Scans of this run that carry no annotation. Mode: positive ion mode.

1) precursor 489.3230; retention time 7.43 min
80.056;6
86.103;4
89.053;4
133.081;8
152.966;5
167.176;7
177.114;5
188.097;5
210.115;4
211.242;4
227.014;5
333.194;5
373.216;7
374.221;4
375.221;5
466.924;6
471.374;4
478.333;7
478.839;9
479.338;6
487.329;21
489.320;100

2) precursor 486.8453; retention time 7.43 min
89.058;36
99.075;17
102.069;14
133.087;38
162.130;12
177.111;14
188.099;22
189.143;15
254.139;13
263.145;15
265.166;18
276.156;17
298.169;13
333.195;15
351.708;13
359.260;15
373.718;20
478.335;100
479.969;13
484.410;19
485.331;24
486.851;15

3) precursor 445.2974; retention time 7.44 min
80.055;4
89.056;16
96.088;4
119.104;3
124.078;4
133.086;10
155.100;10
165.095;5
166.085;4
175.113;4
175.133;3
177.111;9
178.111;3
188.107;4
210.116;4
221.135;13
254.156;4
329.191;6
430.346;3
443.286;5
443.345;5
445.297;100

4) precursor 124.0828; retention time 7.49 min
83.059;6
124.086;100

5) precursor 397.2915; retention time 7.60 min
133.064;7
145.001;4
145.105;5
154.045;8
159.147;7
208.025;6
213.048;5
279.232;4
307.825;6
378.394;5
380.362;6
395.315;4
395.358;5
397.296;100

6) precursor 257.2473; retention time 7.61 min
85.099;17
89.058;5
111.078;7
117.090;5
125.096;9
135.123;11
177.163;7
185.147;6
257.250;100

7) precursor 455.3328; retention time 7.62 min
80.942;1
80.975;1
87.042;2
89.052;1
135.114;1
161.168;1
173.019;3
174.023;1
187.034;1
253.258;1
255.068;1
285.263;1
294.193;1
380.128;1
391.684;2
417.205;1
429.075;1
436.215;1
452.385;1
453.400;1
455.335;100

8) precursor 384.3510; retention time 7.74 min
100.073;7
119.012;6
119.085;6
122.023;7
128.103;8
128.139;6
137.131;6
139.138;6
179.171;6
196.025;6
223.204;6
224.213;6
227.153;9
247.266;8
303.301;8
321.323;12
336.951;10
338.340;100
339.348;29
365.309;8
365.353;7
382.325;7

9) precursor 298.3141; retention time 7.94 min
256.261;100
257.261;10
298.312;31

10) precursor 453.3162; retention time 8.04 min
187.039;4
188.035;6
214.983;6
284.799;5
313.264;7
324.332;4
403.337;4
422.792;6
453.322;100

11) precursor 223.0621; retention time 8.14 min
137.965;30
177.957;47
182.963;91
190.024;40
191.000;82
192.182;32
194.984;49
201.976;35
206.130;63
207.033;100
208.032;32
209.010;32

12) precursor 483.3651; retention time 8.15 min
108.083;6
109.100;3
175.084;5
229.123;3
243.244;5
248.107;3
302.229;4
331.319;3
389.806;4
441.170;3
451.238;4
462.397;3
467.336;5
480.351;4
480.379;11
480.465;4
480.561;3
481.266;8
481.354;13
481.414;5
481.542;4
483.369;100

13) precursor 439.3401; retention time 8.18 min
85.027;2
98.986;2
165.049;2
221.190;2
257.088;2
274.080;2
279.861;1
294.096;2
311.189;2
314.306;2
318.324;1
352.202;2
423.355;3
424.363;2
433.327;2
436.074;2
437.191;4
437.237;2
437.268;2
437.318;2
439.342;100

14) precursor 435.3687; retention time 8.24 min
98.984;100
113.058;8
113.127;5
116.992;14
133.072;9
161.096;4
167.039;7
173.014;7
179.002;5
183.973;7
196.997;12
210.993;7
214.984;6
311.300;19
318.166;6
415.355;4
417.360;9
433.329;7

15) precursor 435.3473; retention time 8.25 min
98.982;100
126.092;6
164.981;5
230.001;5
265.273;7
267.163;15
273.070;5
283.160;6
283.264;4
319.996;5
378.271;5
416.224;5
416.297;6
433.298;15

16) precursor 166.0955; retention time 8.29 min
84.062;6
107.054;5
123.089;6
124.086;96
124.140;4
125.091;5
125.883;5
150.063;9
166.099;100

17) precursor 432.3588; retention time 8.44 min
98.983;43
151.073;10
152.083;14
163.109;5
164.081;31
175.076;8
189.091;9
191.105;100
192.110;9
414.351;13
432.359;80

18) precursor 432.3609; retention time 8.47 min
75.909;4
82.079;5
95.083;3
98.983;73
116.991;5
121.088;4
135.080;6
151.074;13
152.082;5
162.057;4
164.083;13
164.117;6
189.091;8
191.107;65
192.106;10
203.107;8
281.099;4
310.320;5
374.076;4
414.347;18
415.353;5
432.358;100

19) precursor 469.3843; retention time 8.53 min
98.982;6
129.049;6
185.120;10
215.177;6
269.135;5
273.147;5
281.243;6
299.256;10
335.079;6
353.234;5
426.310;5
431.385;5
466.256;9
466.428;5
466.536;39
467.027;5
467.252;5
467.315;13
467.334;16
467.380;8
467.534;27
469.386;100

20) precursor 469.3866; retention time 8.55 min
76.021;2
95.083;2
129.068;2
184.888;3
190.894;2
196.116;2
203.029;2
204.182;3
232.213;2
242.295;2
269.142;2
382.752;2
403.356;2
421.353;2
450.436;3
451.758;2
466.391;3
466.536;20
467.345;5
467.535;4
467.867;2
469.387;100

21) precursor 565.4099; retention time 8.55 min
87.067;6
95.083;8
117.053;15
119.059;8
121.098;6
135.076;7
156.181;9
178.106;9
210.172;9
222.129;8
280.262;11
281.300;8
282.276;29
283.213;10
299.315;13
310.310;20
373.211;7
550.501;7
561.501;8
562.789;7
563.378;20
565.407;100

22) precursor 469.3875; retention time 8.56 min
144.049;3
162.901;3
255.072;2
265.224;3
295.837;3
302.144;2
302.826;2
323.401;2
367.703;2
385.739;2
407.313;2
413.813;3
443.286;2
450.402;2
466.289;2
466.537;22
467.255;3
467.324;4
467.373;4
467.535;19
467.850;4
469.385;100

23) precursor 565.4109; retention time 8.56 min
133.080;7
166.087;7
173.106;9
175.132;7
185.131;6
201.022;7
213.171;7
215.770;7
244.169;8
250.261;12
268.217;8
282.276;11
299.296;13
305.292;6
310.305;17
310.744;6
311.320;7
327.336;11
465.097;6
563.368;16
563.407;8
565.406;100

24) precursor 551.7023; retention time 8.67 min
102.061;35
128.118;53
129.057;45
133.085;36
133.102;36
161.117;76
177.110;44
190.870;35
235.156;44
245.174;35
257.241;41
280.259;35
282.274;52
295.284;33
296.262;65
309.285;40
339.327;75
373.360;35
402.743;32
433.351;39
530.344;39
551.706;100

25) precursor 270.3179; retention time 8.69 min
124.083;13
145.072;5
163.092;6
165.113;7
175.061;6
230.137;5
239.170;5
243.191;5
270.315;100

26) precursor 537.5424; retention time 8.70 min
117.091;47
125.132;13
175.136;44
186.130;20
195.804;10
215.142;17
233.170;33
234.173;10
252.050;12
281.051;10
281.299;19
282.281;100
283.278;10
284.281;10
285.028;12
288.135;12
291.210;18
299.299;12
339.330;11
369.358;10
372.107;11
442.682;11

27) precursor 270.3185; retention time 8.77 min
83.089;10
85.100;11
164.065;7
187.148;8
190.095;9
195.085;11
217.122;7
224.038;5
228.148;11
251.122;7
270.316;100

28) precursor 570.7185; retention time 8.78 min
101.095;7
117.088;16
119.096;7
147.114;8
161.112;7
165.094;6
173.982;7
175.136;9
181.124;8
192.185;6
267.282;9
284.296;6
291.231;6
292.296;6
324.274;6
401.298;7
465.162;6
487.338;7
491.256;7
567.903;7
568.564;22
570.714;100

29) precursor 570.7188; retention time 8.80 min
75.039;13
87.043;11
89.109;9
127.071;10
130.023;12
186.123;18
215.140;11
252.274;11
275.029;9
277.213;11
282.282;15
300.288;9
345.224;9
377.358;10
383.351;10
477.508;17
552.379;11
555.458;9
567.576;14
567.912;9
568.566;20
570.715;100

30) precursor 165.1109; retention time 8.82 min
106.066;6
112.046;5
124.086;100
125.080;5
137.102;5
147.045;6
165.112;26

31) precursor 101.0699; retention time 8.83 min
85.029;8
101.070;100

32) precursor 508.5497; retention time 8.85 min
132.023;4
142.937;6
157.118;4
165.011;6
178.116;5
185.149;5
240.130;5
256.264;5
284.302;6
313.336;6
337.238;4
415.208;4
428.431;3
446.283;4
473.451;5
489.422;6
505.302;8
505.357;5
506.145;3
508.547;100

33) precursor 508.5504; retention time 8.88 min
131.054;3
158.152;2
174.067;2
235.182;2
236.240;3
237.257;6
239.991;2
255.249;3
256.262;3
281.297;3
283.277;2
284.273;4
284.294;5
384.237;3
478.818;3
487.269;3
490.468;5
505.355;4
506.371;4
508.544;100

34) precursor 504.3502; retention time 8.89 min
83.083;8
98.982;7
109.099;7
115.073;7
127.148;8
132.010;11
133.098;8
151.078;11
168.037;10
224.238;16
247.240;7
254.245;10
266.121;7
283.245;8
342.327;13
401.359;8
486.327;12
487.341;9
490.480;8
501.341;14
502.351;13
504.352;100

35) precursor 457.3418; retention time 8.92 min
117.087;5
185.159;5
220.201;4
225.141;7
331.217;5
401.305;4
403.169;5
409.098;5
414.261;6
415.211;10
418.400;7
421.400;7
439.402;8
455.388;5
455.484;4
457.346;100

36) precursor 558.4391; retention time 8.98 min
87.043;6
98.984;13
117.094;7
123.094;14
124.086;100
125.086;22
126.067;17
127.144;4
182.798;10
215.144;11
220.891;8
236.208;4
244.166;16
267.169;5
275.138;6
356.293;5
390.077;4
398.349;5
400.345;6
498.775;7
511.423;5
555.433;4

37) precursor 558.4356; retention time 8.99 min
98.985;5
123.090;5
124.087;100
125.074;6
126.065;6
126.090;6
349.272;4
543.235;4
556.368;7

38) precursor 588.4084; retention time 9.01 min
101.057;60
115.074;58
117.090;93
145.085;65
152.058;47
156.065;70
157.105;58
233.172;98
267.187;54
282.278;74
286.857;60
310.236;51
313.187;51
411.719;53
496.331;63
501.266;49
546.370;47
558.019;100
586.044;86
586.078;75

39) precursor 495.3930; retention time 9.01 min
98.983;100
100.988;5
116.994;7
149.133;4
267.171;16
268.181;6
435.360;12
436.351;5
457.335;7
493.224;4
493.548;8

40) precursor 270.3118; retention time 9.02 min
85.098;6
123.079;8
148.069;7
153.103;8
156.010;6
156.182;9
161.107;8
212.089;6
230.149;8
254.246;7
268.225;5
270.314;100

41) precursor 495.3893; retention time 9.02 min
98.984;100
116.993;5
188.043;7
218.005;4
267.172;29
435.365;11
436.373;12
454.336;5
457.342;10
492.548;5
493.435;4

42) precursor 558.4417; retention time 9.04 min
86.063;5
98.983;8
123.093;12
124.086;100
125.085;15
126.064;7
127.067;6
163.150;5
391.234;4
435.367;4

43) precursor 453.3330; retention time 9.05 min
86.096;5
98.983;27
116.993;4
132.099;19
187.038;15
188.035;7
216.919;4
227.886;5
228.140;6
267.169;6
277.215;4
284.814;4
313.267;4
372.173;4
374.304;3
375.162;7
377.306;4
421.010;6
435.369;6
451.123;6
451.222;3
453.334;100

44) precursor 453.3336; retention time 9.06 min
86.095;11
91.052;5
98.984;7
109.104;5
132.100;25
187.035;83
205.105;6
278.122;7
284.813;4
285.213;7
316.165;5
336.808;4
346.246;5
415.301;4
435.399;4
436.364;12
451.199;5
451.222;4
451.323;8
451.383;4
453.334;100

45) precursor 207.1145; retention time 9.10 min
83.061;28
122.076;12
124.080;14
125.077;10
148.084;56
150.063;9
164.083;11
164.103;7
165.112;100
166.088;21
166.116;13
168.074;9
179.100;8
189.164;9

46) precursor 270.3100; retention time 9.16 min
84.045;62
113.127;53
118.907;100
228.176;30
230.113;49
230.142;81
268.805;30

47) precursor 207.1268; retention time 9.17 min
83.061;18
123.040;8
124.087;18
125.069;5
125.088;7
148.085;34
149.097;13
150.061;9
165.113;77
166.096;31
167.081;5
188.114;6
207.124;100

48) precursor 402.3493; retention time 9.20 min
83.082;8
124.039;7
137.060;33
138.067;13
177.093;13
178.079;10
232.928;8
387.168;8
388.336;8
400.252;11
400.309;8
402.349;100

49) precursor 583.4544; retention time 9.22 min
98.984;31
117.092;28
135.095;11
140.973;13
148.090;13
166.124;12
233.173;15
234.189;15
244.162;13
253.270;13
282.275;12
337.100;13
360.767;17
558.022;16
568.515;21
580.260;26
581.244;20
581.342;18
581.421;49
581.524;15
581.927;16
583.459;100

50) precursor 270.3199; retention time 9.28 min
85.101;100
126.062;74
149.132;26
168.048;52
195.134;35
215.061;29
216.132;71
230.146;89
230.247;27
239.126;52
251.924;31
253.195;35
268.235;39

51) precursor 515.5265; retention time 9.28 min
83.057;5
125.127;5
136.102;7
163.125;7
190.908;8
220.195;8
267.176;11
267.289;5
275.286;6
277.148;5
289.262;6
313.201;5
319.313;17
320.316;6
349.074;5
419.220;8
440.073;5
468.028;6
475.014;5
487.503;5
497.324;5
515.531;100

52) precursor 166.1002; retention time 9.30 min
124.086;71
125.070;9
148.092;3
166.097;100

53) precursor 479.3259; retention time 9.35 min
81.068;7
98.983;100
122.002;6
140.964;6
151.114;7
162.095;5
190.900;7
194.116;6
195.008;7
217.118;8
239.135;7
240.094;6
267.175;19
284.265;6
331.158;6
396.139;7
431.357;18
435.358;16
437.339;6
467.786;6
477.000;6
479.322;72

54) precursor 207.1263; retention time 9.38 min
124.085;10
125.087;6
147.040;5
148.086;35
148.113;8
150.061;15
151.049;5
163.103;6
164.106;4
165.113;57
166.119;7
189.100;7
191.103;5
207.123;100

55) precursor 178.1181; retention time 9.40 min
93.019;5
119.048;16
119.086;9
178.122;100

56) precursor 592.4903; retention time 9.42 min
135.093;8
137.098;5
176.117;5
236.238;6
258.887;12
282.279;6
284.820;6
296.329;5
309.329;9
309.710;5
310.311;15
327.274;6
355.064;5
532.494;6
533.479;5
589.390;16
589.430;11
589.552;13
590.253;9
590.389;9
590.556;10
592.487;100

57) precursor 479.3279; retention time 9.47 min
89.060;9
98.984;27
116.995;5
140.972;4
147.012;7
148.077;7
167.074;7
255.279;6
267.168;7
268.179;10
305.215;6
311.127;9
351.028;6
381.322;6
395.323;7
420.878;5
431.355;7
435.346;7
435.377;5
437.362;6
461.295;5
479.325;100

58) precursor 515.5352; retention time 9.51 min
98.981;3
135.122;2
173.057;2
186.189;3
190.905;5
261.235;2
303.250;2
319.313;13
320.314;7
332.309;3
345.327;2
351.001;2
381.892;2
394.986;3
469.299;2
474.976;2
494.485;3
495.498;2
500.522;2
508.695;2
512.512;3
515.529;100

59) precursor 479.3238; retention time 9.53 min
83.086;5
98.983;33
124.936;5
133.085;4
177.090;3
187.032;4
188.073;4
191.108;5
212.102;4
241.020;3
267.171;10
269.225;4
277.185;6
287.091;3
311.126;5
343.149;4
431.351;9
460.498;5
462.907;3
477.265;5
477.324;3
479.325;100

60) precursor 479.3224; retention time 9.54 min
82.946;4
85.027;4
98.985;15
116.999;5
124.936;10
167.066;3
170.030;5
174.933;5
179.989;5
203.050;4
207.107;4
222.908;4
242.846;4
267.167;6
270.958;4
311.136;5
394.976;3
415.267;4
435.367;5
436.361;4
477.424;4
479.325;100

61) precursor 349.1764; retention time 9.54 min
104.006;7
180.076;5
214.070;7
227.205;10
266.120;5
303.133;7
332.845;11
347.232;7
347.341;5
349.179;100

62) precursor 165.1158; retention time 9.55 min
82.065;8
83.041;6
95.062;4
96.090;8
122.096;5
123.088;10
124.086;100
125.072;6
143.074;8
146.086;6
148.085;16
165.112;72

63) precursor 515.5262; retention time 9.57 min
101.068;3
142.035;3
144.028;3
175.126;3
190.914;3
256.263;10
303.289;4
304.291;3
319.317;9
320.311;5
331.306;3
369.216;3
370.158;3
402.738;3
445.280;3
494.492;3
495.487;5
512.506;13
513.341;3
513.406;6
513.520;13
515.529;100

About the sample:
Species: Homo sapiens
Acquired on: maXis
Study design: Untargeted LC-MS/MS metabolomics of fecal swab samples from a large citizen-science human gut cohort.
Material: feces
Clinical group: unhealthy (not otherwise specified)
Extract: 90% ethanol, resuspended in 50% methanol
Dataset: AmericanGut3K dataset
Keywords: Fecal
Repository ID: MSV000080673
